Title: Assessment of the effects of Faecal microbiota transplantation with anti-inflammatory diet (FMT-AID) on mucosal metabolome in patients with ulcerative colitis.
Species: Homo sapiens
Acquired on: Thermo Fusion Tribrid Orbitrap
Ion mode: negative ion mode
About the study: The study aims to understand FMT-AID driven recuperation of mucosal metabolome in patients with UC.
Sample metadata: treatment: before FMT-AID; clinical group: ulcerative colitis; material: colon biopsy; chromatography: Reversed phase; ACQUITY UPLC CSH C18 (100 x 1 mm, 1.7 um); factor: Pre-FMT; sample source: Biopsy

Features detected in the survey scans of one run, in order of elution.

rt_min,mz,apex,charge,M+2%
9.84,315.2177,1.2e4,-,-
9.84,469.2269,8.8e3,-,-
9.87,311.1860,8.5e4,-,-
9.87,569.3335,4.7e4,-,-
9.87,381.2647,3.4e4,-,-
9.87,453.1595,2.1e4,-,-
9.87,449.1633,2.0e4,-,-
9.87,489.2703,1.7e4,-,-
9.87,367.2493,1.2e4,-,-
9.87,145.9308,8.8e3,-,-
9.90,257.1760,1.0e5,-,-
9.90,305.2399,9.9e4,-,-
9.90,433.1911,8.0e4,-,-
9.90,241.1446,5.9e4,-,-
9.90,469.3648,5.0e4,-,-
9.90,451.1636,4.6e4,-,-
9.90,488.3146,4.5e4,-,-
9.90,269.1760,3.8e4,-,-
9.90,501.3912,2.7e4,-,-
9.90,480.3298,2.6e4,-,-
9.90,432.1612,2.3e4,-,-
9.90,193.0999,2.3e4,-,-
9.90,303.2434,2.2e4,-,-
9.90,366.2652,1.8e4,-,-
9.90,363.2098,1.8e4,-,-
9.90,480.1962,1.6e4,-,-
9.90,417.2136,1.6e4,-,-
9.90,501.1786,1.5e4,-,-
9.90,357.2071,1.5e4,-,-
9.90,309.1017,1.4e4,-,-
9.90,281.1759,1.2e4,-,-
9.90,691.4255,1.2e4,-,-
9.90,610.2679,1.2e4,-,-
9.90,180.0302,9.5e3,-,-
9.93,490.1664,5.9e4,-,-
9.93,534.3567,5.6e4,1,-
9.93,690.3962,5.0e4,1,-
9.93,405.2646,4.9e4,-,-
9.93,403.2102,3.5e4,-,-
9.93,580.2349,2.5e4,-,-
9.93,439.2077,2.4e4,-,-
9.93,422.1324,2.0e4,-,-
9.93,448.1560,2.0e4,-,-
9.93,238.0722,1.9e4,-,-
9.93,608.4769,1.4e4,-,-
9.93,709.3986,1.1e4,-,-
9.93,120.0770,8.9e3,-,-
9.93,401.1641,8.8e3,-,-
9.96,371.2204,1.0e5,1,-
9.96,475.1976,1.0e5,-,-
9.96,201.1496,7.1e4,-,-
9.96,613.3597,5.4e4,-,-
9.96,343.2126,4.3e4,-,-
9.96,334.0909,4.0e4,-,-
9.96,376.9855,2.1e4,-,-
9.96,480.4262,1.8e4,-,-
9.96,165.0192,1.5e4,-,-
9.96,273.1710,1.3e4,-,-
9.99,300.2546,2.9e4,-,-
9.99,339.2096,2.7e4,-,-
9.99,302.0803,2.5e4,-,-
9.99,556.3255,2.2e4,-,-
9.99,489.3180,1.2e4,-,-
9.99,265.1808,1.1e4,-,-
9.99,100.9224,1.0e4,-,-
9.99,546.2823,9.9e3,-,-
9.99,75.8080,8.1e3,-,-
10.02,309.2072,1.3e5,1,-
10.02,215.1653,9.8e4,-,-
10.02,330.7621,7.7e4,-,-
10.02,328.7642,7.3e4,-,-
10.02,315.1965,4.0e4,-,-
10.02,229.0541,3.4e4,-,-
10.02,302.6337,3.4e4,2,-
10.02,607.4737,2.8e4,-,-
10.02,379.2101,2.3e4,-,-
10.02,157.0869,1.8e4,-,-
10.02,434.1945,1.6e4,-,-
10.02,511.2916,1.3e4,-,-
10.02,349.2151,1.1e4,-,-
10.02,433.2810,9.8e3,-,-
10.05,435.2754,1.0e5,-,-
10.05,277.1810,7.9e4,1,-
10.05,380.2808,6.4e4,-,-
10.05,384.2757,6.0e4,-,-
10.05,435.2964,4.6e4,-,-
10.05,666.3964,2.8e4,-,-
10.05,341.2335,2.8e4,-,-
10.05,303.1758,2.2e4,-,-
10.05,583.3129,1.9e4,-,-
10.05,297.2076,1.7e4,-,-
10.05,325.2383,1.7e4,-,-
10.05,291.1643,1.5e4,-,-
10.05,172.9579,1.5e4,-,-
10.05,491.1693,1.5e4,-,-
10.05,336.1595,1.0e4,-,-
10.05,153.0192,9.2e3,-,-
10.08,275.1654,1.1e5,-,-
10.08,379.1578,8.3e4,1,-
10.08,363.2542,7.4e4,-,-
10.08,264.0879,4.8e4,-,-
10.08,241.1810,4.6e4,-,-
10.08,528.1778,4.5e4,-,-
10.08,239.1654,4.2e4,-,-
10.08,453.2319,3.2e4,-,-
10.08,539.2795,2.9e4,-,-
10.08,470.3235,2.8e4,-,-
10.08,493.2809,2.7e4,-,-
10.08,472.2456,1.9e4,-,-
10.08,255.1967,1.5e4,-,-
10.08,325.1957,1.3e4,-,-
10.08,418.1818,1.2e4,-,-
10.08,215.1289,1.1e4,-,-
10.08,164.9272,1.0e4,-,-
10.11,347.1996,1.1e5,-,-
10.11,271.1916,8.4e4,-,-
10.11,243.1966,7.5e4,1,-
10.11,389.2370,4.7e4,1,-
10.11,367.1915,4.4e4,-,-
10.11,365.2699,4.3e4,-,-
10.11,349.1966,3.5e4,-,-
10.11,283.1916,2.9e4,-,-
10.11,130.9288,1.3e4,-,-
10.11,227.1653,1.1e4,-,-
10.14,277.1447,1.0e5,1,-
10.14,349.2384,5.9e4,1,-
10.14,391.2702,5.4e4,-,-
10.14,247.1705,5.0e4,-,-
10.14,173.5381,4.9e4,-,-
10.17,645.3396,4.2e4,-,-
10.17,497.3124,3.0e4,-,-
10.17,257.2124,2.8e4,-,-
10.17,448.3073,2.6e4,-,-
10.17,133.0141,1.0e4,-,-
10.20,221.1548,9.7e4,-,-
10.20,543.2551,5.3e4,-,-
10.20,470.3489,3.1e4,-,-
10.20,377.2103,1.9e4,-,-
10.23,371.1996,1.0e5,1,36
10.23,402.3590,4.4e4,-,-
10.23,520.3647,2.9e4,-,-
10.23,627.3753,2.8e4,-,-
10.23,466.1666,2.2e4,-,-
10.23,427.1642,1.9e4,-,-
10.23,441.2501,1.4e4,-,-
10.23,301.2023,1.4e4,-,-
10.23,415.2703,1.1e4,-,-
10.26,467.3491,1.1e5,-,-
10.26,281.2124,5.6e4,-,-
10.26,229.1810,3.2e4,-,-
10.26,305.2123,2.9e4,-,-
10.26,291.1966,2.3e4,-,-
10.26,885.5506,1.4e4,-,-
10.26,304.9142,1.2e4,-,-
10.26,207.1027,1.2e4,-,-
10.26,589.3352,9.8e3,-,-
10.26,100.9444,8.3e3,-,-
10.29,594.3779,1.3e5,1,-
10.29,471.2423,6.3e4,-,-
10.29,477.2496,4.6e4,1,-
10.29,90.9939,3.5e4,-,-
10.29,248.9606,3.0e4,-,-
10.29,580.4948,2.0e4,-,-
10.29,325.1958,1.7e4,-,-
10.29,369.2285,1.6e4,-,-
10.29,535.3105,1.3e4,-,-
10.29,325.1482,1.3e4,-,-
10.29,198.9316,1.3e4,-,-
10.29,232.9319,1.2e4,-,-
10.29,164.0716,1.1e4,-,-
10.32,361.2383,1.1e5,1,-
10.32,385.1998,9.5e4,-,-
10.32,285.2073,8.8e4,-,-
10.32,241.1810,8.7e4,-,-
10.32,383.2229,6.7e4,1,-
10.32,315.1967,6.3e4,-,-
10.32,328.1622,5.2e4,-,-
10.32,309.1533,1.8e4,-,-
10.32,337.2059,1.8e4,-,-
10.32,365.1402,1.5e4,-,-
10.32,325.2481,1.3e4,-,-
10.32,309.1707,1.3e4,-,-
10.32,129.9757,1.2e4,-,-
10.32,226.9661,1.1e4,-,-
10.32,666.0604,1.0e4,-,-
10.32,572.2915,9.5e3,-,-
10.32,138.0195,9.0e3,-,-
10.35,619.2892,1.1e5,1,-
10.35,828.5771,8.7e4,1,-
10.35,509.2885,8.1e4,1,-
10.35,313.1811,7.2e4,-,-
10.35,802.5614,6.1e4,1,-
10.35,826.5613,5.4e4,1,-
10.35,567.3179,5.1e4,-,-
10.35,327.1915,4.7e4,-,-
10.35,377.2730,4.4e4,-,-
10.35,393.1719,4.2e4,-,-
10.35,415.2257,3.8e4,-,-
10.35,595.2893,3.0e4,-,-
10.35,749.5718,2.8e4,-,-
10.35,129.9362,2.3e4,-,-
10.35,536.3724,2.2e4,-,-
10.35,325.1730,2.0e4,-,-
10.35,342.1993,1.9e4,-,-
10.35,515.3052,1.6e4,-,-
10.35,584.5269,1.6e4,-,-
10.35,325.1751,1.6e4,-,-
10.35,455.2479,1.6e4,-,-
10.35,531.2730,1.4e4,-,-
10.35,356.9793,1.3e4,-,-
10.35,289.1483,1.3e4,-,-
10.35,379.2689,1.2e4,-,-
10.35,544.3772,1.2e4,-,-
10.35,339.1878,1.1e4,-,-
10.35,148.9389,1.1e4,-,-
10.35,311.1088,1.0e4,-,-
10.35,249.1134,9.8e3,-,-
10.35,199.0976,9.1e3,-,-
10.35,395.2629,8.2e3,-,-
10.35,103.0035,8.0e3,-,-
10.38,291.1602,6.9e4,-,-
10.38,526.3247,4.3e4,-,-
10.38,852.5772,3.7e4,1,-
10.38,267.1967,3.4e4,-,-
10.38,173.9261,3.2e4,-,-
10.38,339.2541,2.8e4,-,-
10.38,540.3306,2.1e4,-,-
10.38,611.3807,1.8e4,-,-
10.38,815.5538,1.7e4,-,-
10.38,315.2179,1.1e4,-,-
10.38,169.0869,1.0e4,-,-
10.38,339.1317,7.5e3,-,-
10.41,331.2046,6.4e4,-,-
10.41,506.3482,4.8e4,1,-
10.41,408.3120,4.4e4,-,-
10.41,339.2149,3.1e4,-,-
10.41,511.3754,2.6e4,-,-
10.41,328.6640,2.1e4,-,-
10.41,277.1809,2.0e4,-,-
10.41,701.5144,1.9e4,-,-
10.44,376.1556,5.8e4,-,-
10.44,536.2995,3.1e4,-,-
10.44,287.2231,1.4e4,-,-
10.47,307.2281,3.3e4,-,-
10.47,483.3190,1.8e4,-,-
10.50,355.2046,1.0e5,1,35
10.50,498.2627,8.7e4,-,-
10.50,363.2542,5.4e4,-,-
10.50,219.1391,4.1e4,-,-
10.50,419.1530,3.5e4,-,-
10.50,402.1504,2.8e4,-,-
10.50,455.2030,2.5e4,-,-
10.50,79.8067,2.2e4,-,-
10.50,342.1829,8.5e3,-,-
10.53,311.2230,9.6e4,-,-
10.53,411.2154,3.9e4,-,-
10.53,378.2417,2.1e4,-,-
10.53,319.2879,2.0e4,-,-
10.53,375.2388,1.3e4,-,-
10.53,353.1796,1.3e4,-,-
10.53,429.1740,1.0e4,-,-
10.56,424.2471,1.0e5,-,-
10.56,743.4132,8.9e4,-,-
10.56,243.1967,5.4e4,-,-
10.56,315.1969,5.3e4,-,-
10.56,173.5386,4.1e4,-,-
10.56,299.2229,3.1e4,-,-
10.56,398.2661,2.0e4,-,-
10.56,311.1582,1.4e4,-,-
10.56,810.5300,7.8e3,-,-
10.59,417.2859,1.2e5,1,-
10.59,726.5645,3.5e4,-,-
10.59,323.1695,3.3e4,-,-
10.59,283.2281,2.6e4,-,-
10.59,409.2725,2.2e4,-,-
10.59,407.2569,2.1e4,-,-
10.59,367.1586,1.0e4,-,-
10.62,305.1760,7.7e4,1,-
10.62,365.2310,3.5e4,-,-
10.62,499.2660,2.5e4,-,-
10.62,422.3278,2.4e4,-,-
10.62,355.3218,2.1e4,-,-
10.62,566.3469,1.3e4,-,-
10.62,572.3228,1.2e4,-,-
10.62,550.3152,1.1e4,-,-
10.62,311.2292,1.1e4,-,-
10.65,474.2627,1.1e5,1,-
10.65,285.2437,8.4e4,-,-
10.65,360.1607,7.3e4,-,-
10.65,389.2310,6.9e4,-,-
10.65,416.3383,3.9e4,-,-
10.65,329.2699,1.3e4,-,-
10.65,375.1850,9.0e3,-,-
10.67,413.2312,2.4e4,-,-
10.67,327.2331,1.5e4,-,-
10.67,325.1206,1.3e4,-,-
10.67,311.1093,1.3e4,-,-
10.67,295.1375,1.1e4,-,-
10.70,606.3027,3.6e4,-,-
10.70,381.2470,2.9e4,-,-
10.70,328.1834,2.7e4,-,-
10.70,372.3121,2.4e4,-,-
10.70,532.3023,2.1e4,-,-
10.70,503.2652,2.0e4,-,-
10.70,481.3536,1.3e4,-,-
10.70,168.0302,1.1e4,-,-
10.70,741.5279,1.0e4,-,-
10.70,130.9467,9.3e3,-,-
10.73,355.1583,1.2e5,1,-
10.73,355.2603,1.0e5,-,-
10.73,405.1741,3.1e4,-,-
10.73,333.1840,2.6e4,-,-
10.73,276.1721,1.5e4,-,-
10.73,400.1560,1.5e4,-,-
10.73,666.0602,1.4e4,-,-
10.73,165.0192,1.3e4,-,-
10.73,384.1609,1.1e4,-,-
10.73,240.0807,9.9e3,-,-
10.73,115.9069,9.3e3,-,-
10.76,447.3329,1.2e5,1,-
10.76,599.5007,7.0e4,1,-
10.76,284.2233,6.3e4,-,-
10.76,442.1665,6.0e4,1,-
10.76,243.1967,4.9e4,-,-
10.76,568.2660,4.3e4,-,-
10.76,395.2441,3.8e4,-,-
10.76,301.2386,3.3e4,-,-
10.76,300.1243,3.1e4,-,-
10.76,421.2269,3.0e4,-,-
10.76,594.3960,2.1e4,-,-
10.76,339.1737,1.7e4,-,-
10.76,492.1821,1.5e4,-,-
10.76,266.1477,1.4e4,-,-
10.76,100.9348,1.4e4,-,-
10.76,300.0344,1.3e4,-,-
10.76,186.1135,1.3e4,-,-
10.76,321.2203,1.2e4,-,-
10.76,178.9773,1.0e4,-,-
10.76,855.5964,1.0e4,-,-
10.76,265.1397,9.7e3,-,-
10.76,249.1134,9.2e3,-,-
10.79,668.4567,1.0e5,1,10
10.79,353.2158,4.6e4,1,-
10.79,353.2006,3.2e4,-,-
10.79,259.0284,2.4e4,-,-
10.79,337.1844,2.3e4,-,-
10.79,494.3256,1.9e4,-,-
10.79,403.1638,1.9e4,-,-
10.79,291.1642,1.7e4,-,-
10.79,130.9468,1.5e4,-,-
10.79,562.3879,1.4e4,-,-
10.79,271.1916,1.3e4,-,-
10.79,185.1183,1.1e4,-,-
10.79,227.1290,1.1e4,-,-
10.79,395.2631,1.0e4,-,-
10.79,309.1016,1.0e4,-,-
10.79,169.0869,9.9e3,-,-
10.79,130.9464,9.6e3,-,-
10.79,342.1829,8.7e3,-,-
10.82,275.1689,9.2e4,-,-
10.82,438.2627,6.5e4,-,-
10.82,408.2521,6.0e4,-,-
10.82,313.2386,4.1e4,-,-
10.82,367.2314,2.9e4,-,-
10.82,327.2907,2.6e4,-,-
10.82,249.1531,2.4e4,-,-
10.82,496.3410,2.1e4,-,-
10.82,130.9289,1.9e4,-,-
10.82,133.0141,1.8e4,-,-
10.82,467.3143,1.5e4,-,-
10.82,84.9905,1.4e4,-,-
10.82,325.2487,1.2e4,-,-
10.82,321.2113,1.1e4,-,-
10.82,585.5189,1.0e4,-,-
10.82,100.9445,9.5e3,-,-
10.85,477.3433,5.4e4,1,-
10.85,509.3960,4.8e4,-,-
10.85,299.2231,4.3e4,-,-
10.85,612.3310,3.9e4,-,-
10.85,343.2491,3.3e4,-,-
10.85,303.2003,2.1e4,-,-
10.85,283.1375,1.5e4,-,-
10.85,285.1263,1.4e4,-,-
10.85,365.2315,1.2e4,-,-
10.85,396.2782,1.1e4,-,-
10.85,103.0035,1.0e4,-,-
10.88,333.2204,8.7e4,1,28
10.88,632.3184,7.4e4,-,-
10.88,554.3020,3.6e4,-,-
10.88,458.2679,2.4e4,-,-
10.88,175.0782,1.7e4,-,-
10.88,311.1813,1.3e4,-,-
10.88,319.1915,1.2e4,-,-
10.88,138.0559,9.5e3,-,-
10.91,367.2466,1.1e5,-,-
10.91,529.2808,9.3e4,1,-
10.91,335.2359,4.4e4,-,-
10.91,339.1099,4.0e4,-,-
10.91,412.3434,3.6e4,-,-
10.94,403.3066,1.1e5,-,-
